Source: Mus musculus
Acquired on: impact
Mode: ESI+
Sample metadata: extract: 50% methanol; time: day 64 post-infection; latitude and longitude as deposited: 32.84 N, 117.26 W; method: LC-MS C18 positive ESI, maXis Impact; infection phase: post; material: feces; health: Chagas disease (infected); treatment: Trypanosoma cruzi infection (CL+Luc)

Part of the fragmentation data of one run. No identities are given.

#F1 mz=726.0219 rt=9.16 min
117.0955=100 447.2931=88 505.3364=78 389.2520=74 175.1371=74 563.3770=65 233.1790=57 621.4184=56 679.4618=39 186.1283=29 331.2112=28 157.1264=26 99.0842=25 115.0794=24 722.8062=22 371.2398=22 157.1082=19 448.2996=19 723.4740=19 680.4694=19 313.2012=19 87.0499=18 564.3860=18 291.2188=17 506.3403=17 108.0911=17 622.4220=16 133.0892=14 723.1400=14 390.2542=14 215.1500=13 445.2820=12 81.0362=11 137.1111=10 197.1174=10 177.1184=10

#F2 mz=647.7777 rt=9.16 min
117.0955=100 175.1370=62 447.2926=52 133.0902=47 89.0634=41 644.7536=40 115.0799=38 389.2535=34 233.1770=33 563.3765=31 645.0936=30 177.1158=29 505.3362=25 157.1262=24 621.4170=24 99.0856=23 645.4352=22 593.3873=22 377.2139=21 623.3953=21 371.2459=21 609.3837=20 595.3683=20 393.2111=20 144.0803=19 449.2740=19 410.2587=18 477.3035=18

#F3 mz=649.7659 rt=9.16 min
649.7637=100 447.2952=11 117.0951=11 133.0900=8 389.2518=8 175.1370=8 505.3358=7 563.3792=5 621.4180=5 99.0862=4 233.1771=4 89.0659=4 393.2142=4 177.1155=4 313.2002=4 491.3174=4 625.3777=4 361.2225=4 646.7386=3 115.0802=3 331.2101=3 433.2763=3 81.0358=3 87.0504=3 477.2989=3 144.0812=3 647.4259=3 647.0781=3

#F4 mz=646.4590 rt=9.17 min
117.0952=100 175.1359=87 447.2935=68 389.2482=55 133.0898=53 644.7530=50 89.0657=50 563.3736=47 177.1173=46 621.4167=45 393.2115=44 505.3370=44 643.6635=38 643.4138=38 157.1246=37 87.0489=36 625.3787=36 419.2598=34 233.1764=34 643.1607=31 491.3229=30 567.3380=29 99.0847=28 313.2008=27 371.2383=26 527.3309=25 115.0820=24 565.3612=23 507.3149=23

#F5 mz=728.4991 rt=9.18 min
728.4987=100 447.2930=9 505.3349=8 117.0953=8 389.2520=7 563.3768=6 621.4189=5 175.1364=5 679.4600=4 186.1281=4 233.1771=3 157.1082=3 313.2007=3 331.2113=2 99.0859=2 157.1255=2 448.2942=2 564.3797=2 506.3392=2 133.0901=2 371.2422=2 622.4216=2 115.0806=2 390.2570=1 503.3179=1 255.1605=1 680.4588=1 561.3597=1 215.1501=1 177.1154=1 429.2833=1 87.0485=1 89.0641=1 81.0361=1 144.0824=1 387.2352=1

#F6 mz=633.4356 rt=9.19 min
117.0946=100 447.2931=84 133.0908=59 175.1357=55 389.2480=55 89.0650=52 87.0491=52 233.1773=52 157.1247=50 621.4174=48 630.0806=44 630.4151=43 631.9090=40 563.3773=39 505.3327=36 115.0792=33 630.7542=30 609.3871=29 435.2533=28 477.3014=28 579.3796=28 535.3448=27 371.2459=26 349.1857=25 405.2461=25 521.3273=25 463.2874=24

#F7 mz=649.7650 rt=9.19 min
649.7630=100 117.0951=17 447.2946=15 505.3347=12 389.2509=12 175.1358=10 563.3759=10 621.4210=7 625.3769=7 133.0902=7 440.2685=6 411.2519=6 99.0855=6 89.0643=6 393.2104=6 469.2895=5 331.2104=5 177.1177=5 115.0804=5 549.3612=4 527.3316=4 448.3004=4 144.0833=4 157.1279=4 556.3526=4 498.3090=4 567.3347=4 87.0483=4 390.2547=4 313.1983=4 451.2550=4 382.2283=4 371.2362=3

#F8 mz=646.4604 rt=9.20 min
117.0952=100 447.2959=85 175.1371=78 505.3356=64 233.1767=63 389.2538=62 644.0844=60 644.4150=57 563.3737=51 133.0908=48 621.4151=45 644.7499=43 625.3784=38 411.2472=35 115.0801=34 567.3361=32 469.2918=30 498.3135=30 99.0861=29 313.1998=26 371.2388=25 393.2090=24 157.1265=24 585.3714=23 527.3330=23 87.0496=23 440.2682=22 331.2120=22 177.1171=21 89.0648=21 643.4174=20 643.1624=20

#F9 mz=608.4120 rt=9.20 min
605.4034=100 606.0715=73 605.7388=73 117.0953=57 175.1361=56 389.2505=56 505.3349=48 447.2934=45 563.3775=43 157.1260=29 87.0499=28 103.0429=28 410.2408=26 313.2023=25 331.2123=24 606.4034=22 449.2373=22 115.0790=20 565.3146=20 99.0860=19 507.2828=19 564.3787=18 333.1529=18 390.2544=16 445.2819=15 405.2463=15 391.1943=15 255.1580=15 468.2870=14 233.1750=14 133.0909=13 361.2212=13

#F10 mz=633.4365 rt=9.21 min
117.0957=100 175.1366=72 389.2508=66 447.2918=60 505.3305=58 563.3766=45 133.0892=43 115.0801=42 621.4188=41 631.9070=39 157.1269=37 331.2104=35 89.0646=34 99.0847=32 407.2260=28 581.3525=28 233.1765=28 313.1995=28 349.1842=27 177.1156=25 87.0489=23 491.3205=22 186.1271=21 477.3041=21 630.0795=20 630.4177=20 593.3816=19 537.3242=18 371.2401=18 534.3424=18

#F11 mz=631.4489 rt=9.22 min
117.0957=100 505.3296=70 447.2911=64 175.1365=54 389.2492=50 563.3737=42 349.1847=39 629.4055=38 133.0904=35 629.7399=30 621.4175=30 157.1250=30 115.0789=28 313.1995=28 233.1779=25 371.2390=25 581.3518=24 407.2287=24 177.1162=22 564.3820=22 523.3085=22 391.2367=21 99.0856=21 87.0488=20 448.2945=20 375.2361=20 331.2086=20 491.3169=19 157.1071=18 476.2975=18 506.3315=17 89.0650=17

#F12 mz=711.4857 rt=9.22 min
133.0900=100 117.0957=99 175.1366=87 708.4662=59 157.1256=54 177.1165=50 233.1788=47 708.1325=43 99.0852=41 115.0800=41 89.0651=39 87.0500=33 697.4348=32 493.2987=27 377.2173=26 363.1998=25 708.7997=24 609.3873=24 623.3960=24 144.0802=24 463.2906=23 166.0942=23 695.4574=22 637.4167=22 709.4687=22 505.3299=21 651.4272=21 653.4180=21 393.2154=20 447.2887=20 449.2722=20 551.3387=20 683.4205=19 389.2466=19

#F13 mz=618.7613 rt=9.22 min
117.0952=100 175.1370=86 133.0902=79 447.2952=76 505.3369=74 389.2532=70 615.4038=68 87.0492=60 99.0847=52 563.3821=49 157.1283=46 405.2428=44 115.0790=44 433.2823=43 305.1600=43 233.1743=41 177.1171=40 419.2627=38 313.2020=37 331.2131=35 89.0648=34 615.7430=34 595.3615=34 549.3622=33 319.1695=31 421.2422=31 565.3573=31

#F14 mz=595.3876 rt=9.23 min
595.3875=100 389.2530=15 447.2949=14 117.0950=13 175.1361=11 505.3346=8 579.3329=6 313.1992=6 475.2961=5 563.3708=5 521.2916=5 448.2981=4 463.2567=4 347.1701=4 371.2441=4 417.2531=4 99.0856=4 233.1824=4 331.2151=4 561.3592=4 87.0494=4 157.1255=4 405.2133=3 429.2777=3 380.2324=3 115.0807=3 157.1084=3 579.3785=3 177.1143=3 81.0360=3 329.1598=3

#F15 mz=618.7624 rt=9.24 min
117.0948=100 505.3368=83 447.2935=78 175.1355=77 389.2536=60 133.0906=52 563.3781=51 115.0789=46 87.0491=39 595.3671=37 331.2123=35 363.2007=32 313.2012=31 157.1244=29 615.4018=29 89.0642=29 537.3270=26 419.2646=25 483.2975=25 454.2871=24 371.2438=24 479.2851=22 421.2425=21 425.2657=21 541.3509=21 186.1291=21 233.1764=20 99.0872=20 615.7446=20

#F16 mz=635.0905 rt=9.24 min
635.0892=100 505.3333=14 117.0955=14 389.2508=14 447.2885=14 563.3775=11 175.1376=8 621.4119=8 349.1856=7 581.3517=6 371.2423=6 157.1271=5 115.0785=5 313.1985=5 407.2234=4 506.3383=4 418.2538=4 632.3989=4 133.0895=4 331.2111=4 87.0494=4 89.0655=4 448.2941=4 564.3776=4 503.3202=4 632.6589=4 622.4277=3 505.8198=3 465.2686=3 631.9080=3 233.1782=3 429.2843=3 534.3393=3 632.1607=3

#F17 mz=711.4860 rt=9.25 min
117.0953=100 175.1356=64 133.0898=60 157.1258=47 115.0792=47 99.0853=41 89.0653=37 708.1274=36 708.4636=35 177.1162=32 233.1778=31 709.4691=23 87.0502=21 144.0825=21 535.3439=20 593.3803=19 653.4079=19 707.7917=19 433.2684=19 418.2576=18 389.2457=18 393.2109=17 108.0904=17 667.4292=16 391.2301=16 679.4529=16 505.3267=16 435.2609=16 437.2407=15 405.2494=15 681.4415=15 447.2884=14 491.3069=14 461.2926=14 507.3154=14 651.4288=14

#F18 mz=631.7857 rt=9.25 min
629.4105=100 629.7457=94 447.2928=93 117.0953=89 505.3329=84 389.2500=75 630.0768=64 175.1362=60 563.3741=45 349.1858=43 621.4230=38 233.1788=37 523.3102=35 133.0906=33 581.3508=32 331.2093=29 313.2016=28 115.0801=27 448.2966=25 465.2668=22 564.3753=20 87.0491=20 157.1076=20 418.2574=19 177.1158=19 407.2299=19 157.1273=18 476.3017=17 371.2410=16 99.0862=15

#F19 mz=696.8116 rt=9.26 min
117.0960=100 175.1366=83 133.0902=79 177.1161=56 115.0802=45 693.7864=43 99.0850=40 505.3334=38 693.4630=37 89.0640=36 233.1769=33 87.0487=32 157.1258=31 565.3564=28 389.2418=28 579.3669=28 639.4021=27 667.4259=27 595.3636=25 637.4132=23 535.3430=23 493.2995=22 623.3982=22 166.0932=22 507.3157=22 449.2749=22 681.4448=22 393.2113=22 349.1873=21

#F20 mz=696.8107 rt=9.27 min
117.0951=100 175.1370=81 133.0900=73 115.0798=51 89.0646=44 99.0858=43 157.1272=35 177.1166=33 233.1780=31 87.0495=29 693.7939=28 693.4517=27 419.2612=27 653.4095=26 393.2111=25 681.4399=24 477.3060=23 144.0819=22 447.2874=22 449.2739=21 579.3696=20 505.3340=20 407.2269=20 667.4158=19 537.3261=19 361.2229=18 377.2178=18 565.3524=17 81.0367=17 563.3781=17

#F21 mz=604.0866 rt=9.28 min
117.0947=100 389.2551=58 447.2940=58 175.1369=48 505.3376=48 563.3771=39 133.0909=34 313.2007=30 157.1259=29 319.1746=27 233.1790=27 377.2164=27 551.3405=27 115.0798=27 99.0860=26 331.2133=26 432.2725=25 435.2607=22 461.2942=22 493.3056=22 433.2769=21 600.7335=20 371.2379=18 151.0900=18 490.3201=17 565.3763=16 601.4067=16 390.2582=16 519.3271=14 506.3395=14

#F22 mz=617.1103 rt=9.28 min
615.0690=100 447.2944=92 117.0957=91 389.2515=82 614.7306=77 505.3350=66 175.1369=65 615.4021=59 563.3779=51 331.2129=41 363.2011=39 421.2449=35 133.0896=35 595.3693=34 371.2444=33 313.2004=32 483.3073=31 454.2883=29 396.2412=29 305.1585=28 157.1252=28 99.0854=27 479.2845=27 233.1772=27 157.1072=27 425.2600=26 448.2993=26 537.3279=24 115.0800=24 177.1155=22 87.0495=22 454.7867=19 342.2191=18 186.1263=18

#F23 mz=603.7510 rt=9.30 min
389.2528=100 447.2950=95 505.3356=79 175.1363=60 117.0959=60 563.3740=59 331.2113=55 551.3383=44 133.0906=43 377.2188=40 313.2006=39 432.2728=36 157.1260=32 461.2946=32 600.7283=32 319.1778=30 99.0859=29 435.2575=29 564.3757=27 493.3003=27 601.0647=26 506.3377=25 600.3972=25 371.2392=24 448.2943=24 374.2304=24 233.1783=23 151.0890=23 186.1277=23 503.3223=23 403.2500=22 87.0489=21

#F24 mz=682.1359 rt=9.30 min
117.0957=100 133.0902=75 175.1366=67 679.4515=48 177.1158=43 447.2893=39 99.0857=39 157.1262=38 233.1778=37 89.0643=37 115.0806=32 678.7875=30 621.4195=30 679.1138=29 679.9467=28 405.2485=27 593.3887=27 637.4152=27 505.3328=26 579.3766=26 449.2758=25 389.2489=24 377.2150=22 563.3771=22 433.2709=21 535.3472=21 463.2897=20 87.0500=20 609.3809=20 521.3295=20 667.4272=20 144.0812=19 477.3052=19 391.2336=19

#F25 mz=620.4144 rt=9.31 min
620.4130=100 389.2526=15 505.3356=14 447.2954=13 117.0953=12 563.3729=10 175.1367=10 331.2104=8 313.1986=7 363.2010=6 305.1599=6 133.0904=6 371.2439=6 483.3012=6 512.3256=5 233.1784=5 454.2821=5 425.2679=4 537.3220=4 595.3627=4 115.0807=4 99.0850=4 157.1065=4 596.3752=4 438.2917=4 541.3437=3 186.1260=3 197.1170=3 157.1279=3 390.2559=3 255.1597=3 506.3375=3

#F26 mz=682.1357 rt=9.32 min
117.0953=100 175.1368=82 133.0902=79 177.1171=67 679.4544=54 505.3367=51 157.1257=51 447.2932=50 233.1786=47 389.2526=47 99.0847=46 115.0803=43 89.0643=42 563.3798=40 669.4094=36 621.4185=35 87.0492=30 678.7803=30 491.3165=25 607.4013=25 433.2729=22 637.4153=21 651.4330=21 679.1108=21 611.3588=20 679.6920=19 405.2475=19 144.0823=19 435.2566=19 623.4014=19 625.3806=18

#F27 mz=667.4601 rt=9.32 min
117.0952=100 133.0893=60 175.1366=56 87.0490=53 177.1167=45 447.2939=44 157.1269=42 89.0648=41 99.0846=36 664.4412=35 664.1099=34 505.3278=33 115.0779=32 651.4317=32 653.4044=31 623.3983=31 664.7786=28 621.4158=26 477.3045=24 535.3489=24 507.3144=24 391.2314=23 463.2957=23 665.4405=23 389.2531=22 233.1780=21 388.2423=21 551.3374=21 665.1028=21 419.2629=20 319.1788=20

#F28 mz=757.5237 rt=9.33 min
757.5219=100 117.0955=11 447.2948=11 389.2527=9 563.3775=9 175.1366=9 505.3358=9 621.4200=7 679.4629=6 233.1781=5 186.1279=5 737.5050=5 157.1257=4 331.2106=3 313.1997=3 157.1077=3 506.3382=3 680.4642=3 99.0853=3 564.3828=2 133.0906=2 622.4200=2 115.0798=2 448.2975=2 738.5044=2 371.2419=2 215.1497=2 291.2195=2 390.2552=2 87.0495=2 467.3123=2 244.1685=2 177.1181=1 561.3636=1 273.1902=1 619.4073=1

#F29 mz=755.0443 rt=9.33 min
117.0956=100 175.1362=90 389.2533=70 447.2926=69 505.3363=68 563.3774=55 233.1781=54 621.4198=52 157.1258=50 679.4603=44 737.5038=39 157.1096=33 186.1276=32 99.0855=29 115.0796=27 331.2096=22 87.0488=20 448.2968=19 622.4197=19 108.0905=19 564.3802=18 313.2002=18 738.5061=17 133.0902=17 506.3384=16 751.8279=16 752.1519=14 291.2204=14 215.1491=14 177.1175=13 680.4622=13 503.3203=12 698.4641=11 137.1112=11 698.1287=11 429.2857=11

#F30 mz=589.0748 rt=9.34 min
447.2937=100 389.2510=95 117.0958=78 505.3353=74 175.1380=61 331.2121=48 563.3737=45 233.1784=43 177.1182=38 468.2984=36 449.2728=35 439.2773=32 565.3570=32 507.3109=31 391.2364=31 313.2005=29 410.2607=29 115.0792=28 333.1946=26 390.2586=26 439.7785=26 371.2472=24 81.0376=23 157.1074=23 351.2263=21 448.3013=21 586.0607=21 157.1252=20

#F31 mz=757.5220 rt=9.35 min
757.5211=100 447.2943=11 505.3361=9 117.0952=9 563.3778=8 389.2525=8 175.1367=7 621.4188=7 679.4615=6 186.1277=5 737.5003=5 233.1772=4 157.1077=3 157.1252=3 99.0852=3 622.4207=3 313.2015=3 331.2124=2 115.0803=2 738.5059=2 506.3360=2 564.3820=2 680.4645=2 448.2958=2 215.1485=2 133.0889=2 371.2422=2 390.2547=1 87.0495=1 273.1882=1 487.3232=1 429.2845=1 244.1699=1 503.3197=1 177.1162=1 496.3324=1

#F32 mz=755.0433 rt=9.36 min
117.0952=100 175.1369=79 505.3367=74 447.2946=72 563.3764=66 389.2521=65 679.4606=49 621.4189=49 233.1771=46 157.1252=38 737.5035=37 186.1279=36 157.1075=35 115.0794=30 331.2116=29 99.0852=26 448.2983=24 313.2000=23 215.1493=20 622.4241=19 680.4673=19 564.3818=18 506.3390=18 108.0902=17 371.2435=17 87.0495=14 738.5078=14 390.2554=13 291.2217=12 133.0903=12 176.1402=11 429.2825=11 752.1475=10 137.1117=10 445.2779=10 244.1694=9

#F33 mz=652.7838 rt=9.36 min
117.0952=100 175.1358=74 133.0907=70 447.2919=65 649.4276=60 505.3329=53 389.2472=47 177.1157=45 233.1763=38 115.0787=36 649.7619=36 563.3737=35 650.4310=34 621.4175=34 99.0855=32 593.3842=32 89.0652=32 87.0495=31 405.2462=31 349.1857=31 477.3071=29 491.3218=28 157.1253=28 637.4183=28 313.1998=28 639.3948=28 650.0954=27 521.3284=25 419.2636=25 623.4020=24 418.2572=23 535.3408=23

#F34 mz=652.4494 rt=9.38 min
117.0951=100 505.3338=72 389.2505=72 649.4241=71 447.2906=68 175.1358=67 563.3748=57 133.0899=57 157.1256=45 89.0651=37 177.1146=37 115.0799=36 621.4178=33 233.1756=32 639.3916=32 87.0491=32 371.2450=31 581.3495=29 99.0849=29 313.2031=29 349.1842=28 649.0914=28 622.4200=28 331.2128=27 144.0800=25 649.7589=23 637.4119=22 375.2375=22 433.2744=22 523.3116=22 476.3003=21 607.4013=20 648.9385=20

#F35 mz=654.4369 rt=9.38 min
654.4354=100 447.2895=11 505.3345=9 117.0954=9 389.2470=8 563.3712=7 621.4153=7 175.1363=7 133.0906=6 89.0649=5 418.2548=5 639.3938=4 476.2993=4 371.2407=4 349.1872=4 157.1254=4 651.4194=4 115.0787=4 177.1164=4 233.1763=3 99.0850=3 491.3179=3 407.2252=3 313.1996=3 87.0487=3 523.3141=3 157.1089=3 331.2041=3 535.3399=3 505.8222=3 448.2918=3

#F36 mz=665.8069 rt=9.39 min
663.4338=100 663.7662=93 664.1017=72 117.0955=53 389.2521=43 447.2933=43 175.1363=42 505.3322=37 621.4179=30 393.2107=30 563.3774=28 133.0904=26 233.1762=23 625.3770=22 313.2002=17 567.3347=17 115.0796=16 509.2931=16 157.1266=16 99.0852=16 448.2988=16 469.2903=15 451.2532=15 527.3347=14 371.2375=14 556.3525=14 411.2501=14 177.1161=14 331.2115=13 639.7626=13 585.3766=13 89.0641=13 87.0494=12 440.2672=12 186.1258=12

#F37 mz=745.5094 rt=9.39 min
117.0954=100 175.1357=77 115.0795=43 389.2518=41 505.3340=40 157.1249=40 447.2918=37 563.3766=32 99.0855=32 233.1784=30 621.4150=30 133.0900=27 87.0486=24 679.4595=23 745.5143=23 737.5002=19 186.1277=16 742.4889=15 313.2010=14 331.2094=14 371.2390=14 177.1171=13 89.0654=13 108.0904=13 144.0803=13 742.8235=13 742.1559=12 741.8163=12 448.2990=12 564.3825=11 477.3009=11 725.4715=10 291.2214=10 607.3981=10 739.4759=10 506.3390=10

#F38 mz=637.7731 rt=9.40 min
117.0947=100 635.6614=94 635.4134=80 133.0905=72 175.1362=72 635.9128=60 447.2939=58 505.3315=58 389.2511=58 115.0803=52 99.0841=43 233.1766=41 634.7502=40 157.1261=39 563.3786=39 87.0491=38 621.4210=37 89.0641=36 636.1637=32 433.2759=30 313.2027=28 491.3217=27 419.2594=27 391.2294=25 177.1162=25 595.3665=24 477.3037=24 635.0861=24 305.1602=23 421.2425=23

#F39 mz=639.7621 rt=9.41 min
639.7600=100 117.0955=9 447.2952=9 389.2517=8 637.4311=8 637.6842=7 505.3359=7 175.1364=7 563.3799=6 637.9335=5 621.4207=5 133.0909=4 313.2002=4 99.0859=4 638.1823=4 233.1776=4 87.0490=4 89.0648=3 115.0793=3 363.2007=3 579.3691=3 331.2107=3 425.2654=3 607.3978=3 483.3074=3 396.2417=3 157.1278=3 403.2451=3 537.3237=3 454.2841=2 409.2696=2 375.2373=2

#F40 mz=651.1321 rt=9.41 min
649.0923=100 447.2931=86 648.7556=83 505.3338=81 649.4283=72 389.2496=67 117.0958=66 563.3755=57 175.1364=47 621.4162=40 648.6937=38 349.1857=33 639.3909=33 581.3528=32 115.0797=27 133.0898=25 476.2971=24 331.2101=24 233.1777=23 99.0854=23 371.2391=22 648.4338=22 648.9392=21 407.2275=21 465.2689=21 313.2005=20 157.1257=19 157.1079=19 177.1166=18 87.0498=18 523.3112=16 506.3333=16 534.3357=16 505.8205=15 448.2931=15
